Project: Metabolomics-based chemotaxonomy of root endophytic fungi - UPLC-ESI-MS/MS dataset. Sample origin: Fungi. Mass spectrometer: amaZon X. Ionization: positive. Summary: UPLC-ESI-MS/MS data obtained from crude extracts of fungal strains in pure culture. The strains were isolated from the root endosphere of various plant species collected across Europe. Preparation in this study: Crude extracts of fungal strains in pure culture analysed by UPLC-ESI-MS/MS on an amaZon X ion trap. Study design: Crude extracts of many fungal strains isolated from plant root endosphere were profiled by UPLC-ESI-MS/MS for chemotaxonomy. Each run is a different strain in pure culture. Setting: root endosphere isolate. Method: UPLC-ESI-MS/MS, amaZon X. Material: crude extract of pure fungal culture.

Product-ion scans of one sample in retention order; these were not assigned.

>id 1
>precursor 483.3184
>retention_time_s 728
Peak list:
191.112/0.114
315.268/0.040
343.220/1.000
344.187/0.206
345.251/0.034
355.196/0.564
356.208/0.119
399.258/0.350
400.254/0.062
465.285/0.109
END

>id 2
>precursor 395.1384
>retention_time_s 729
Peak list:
229.101/0.083
242.996/0.081
249.154/0.086
251.089/0.093
253.164/0.068
267.077/0.210
268.136/0.129
269.174/0.261
270.227/0.077
281.148/0.111
283.142/0.078
291.221/0.090
293.182/0.254
294.178/0.078
305.215/0.086
307.206/0.127
309.168/0.134
311.213/0.285
312.142/0.095
323.106/0.119
325.203/0.160
339.172/0.106
351.232/0.102
354.255/0.084
365.320/0.175
375.263/1.000
376.276/0.356
377.271/0.501
END

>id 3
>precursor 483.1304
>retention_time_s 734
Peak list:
191.065/0.033
343.248/0.228
344.270/0.065
355.191/1.000
356.211/0.184
357.191/0.048
399.283/0.077
465.309/0.042
END

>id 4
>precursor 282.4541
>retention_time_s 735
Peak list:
111.146/0.066
113.140/0.037
121.161/0.111
123.157/0.074
125.145/0.046
128.126/0.053
135.120/0.114
137.179/0.079
139.119/0.093
142.126/0.064
149.112/0.183
153.134/0.038
163.090/0.084
165.142/0.102
167.163/0.083
170.138/0.054
177.116/0.165
181.115/0.066
183.107/0.033
184.187/0.057
191.158/0.091
212.215/0.030
226.256/0.039
247.209/1.000
248.252/0.090
264.088/0.032
265.214/0.939
266.225/0.086
END

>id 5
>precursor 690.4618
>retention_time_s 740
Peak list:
232.117/0.064
237.112/0.043
250.129/0.042
265.171/0.083
336.147/0.296
337.116/0.107
350.163/0.691
351.088/0.119
354.162/0.053
368.234/0.089
399.335/0.090
417.276/0.157
418.267/0.088
419.281/0.048
435.289/0.062
463.240/0.166
464.231/0.117
477.165/0.097
478.237/0.050
523.913/0.067
524.315/0.302
524.779/0.097
525.207/0.126
563.251/1.000
564.241/0.359
577.236/0.656
578.225/0.196
671.392/0.089
END

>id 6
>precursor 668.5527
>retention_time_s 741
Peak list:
196.134/0.245
200.097/0.050
210.126/1.000
211.170/0.085
214.128/0.285
224.161/0.031
228.112/0.314
229.132/0.048
328.139/0.031
337.133/0.082
377.283/0.104
378.333/0.042
395.240/0.125
414.281/0.033
441.179/0.177
442.222/0.045
444.287/0.035
455.259/0.147
458.217/0.032
541.255/0.171
542.177/0.034
555.307/0.116
556.249/0.050
640.305/0.210
641.297/0.039
648.061/0.041
649.106/0.038
649.369/0.050
END

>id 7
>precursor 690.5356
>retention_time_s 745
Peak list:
218.113/0.065
232.147/0.096
250.113/0.052
265.169/0.045
336.165/0.433
337.199/0.076
350.183/0.698
351.221/0.158
352.280/0.047
354.089/0.039
368.193/0.140
399.240/0.033
417.274/0.072
418.311/0.031
435.312/0.041
463.261/0.276
464.241/0.072
477.250/0.134
478.256/0.034
563.249/1.000
564.245/0.364
565.248/0.061
576.369/0.062
577.263/0.738
578.245/0.240
579.204/0.055
603.301/0.039
END

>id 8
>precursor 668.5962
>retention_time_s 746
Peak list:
196.091/0.160
197.126/0.039
200.111/0.051
210.156/1.000
211.128/0.097
214.125/0.140
224.172/0.034
228.107/0.370
314.213/0.036
328.154/0.036
377.295/0.080
395.273/0.078
396.245/0.034
441.213/0.179
442.150/0.041
444.300/0.117
455.245/0.065
541.277/0.178
542.332/0.068
543.270/0.032
555.265/0.078
556.290/0.033
640.033/0.036
640.296/0.072
641.335/0.057
648.709/0.034
649.504/0.051
650.307/0.065
END

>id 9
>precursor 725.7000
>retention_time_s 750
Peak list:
377.313/0.040
393.284/0.030
399.282/0.034
405.332/0.052
417.287/0.097
423.314/0.053
435.295/1.000
436.322/0.177
453.279/0.533
454.263/0.154
689.477/0.058
695.290/0.156
705.824/0.041
706.147/0.040
706.427/0.069
707.034/0.169
707.387/0.187
708.318/0.057
END

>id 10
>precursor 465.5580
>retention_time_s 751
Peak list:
325.336/0.035
355.154/0.080
390.958/0.048
393.241/0.049
407.256/0.036
418.976/0.040
421.233/0.051
422.148/0.035
433.710/0.043
446.254/0.125
447.242/1.000
448.232/0.344
449.294/0.196
END

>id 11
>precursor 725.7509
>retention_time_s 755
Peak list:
405.303/0.055
406.329/0.042
417.322/0.069
423.244/0.043
435.293/1.000
436.263/0.292
453.253/0.621
454.273/0.196
689.449/0.054
694.784/0.042
695.298/0.147
706.231/0.076
706.465/0.054
707.129/0.279
707.456/0.131
708.163/0.077
708.512/0.057
END

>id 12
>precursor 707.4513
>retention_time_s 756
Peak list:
277.221/0.033
305.212/0.034
377.231/0.064
389.256/0.032
399.292/0.183
400.251/0.032
405.250/0.094
417.272/0.494
418.293/0.098
419.330/0.048
423.327/0.033
435.281/0.858
436.326/0.178
453.282/0.251
631.330/0.058
671.419/0.066
677.354/0.039
688.254/0.076
689.383/1.000
690.371/0.282
705.339/0.055
END
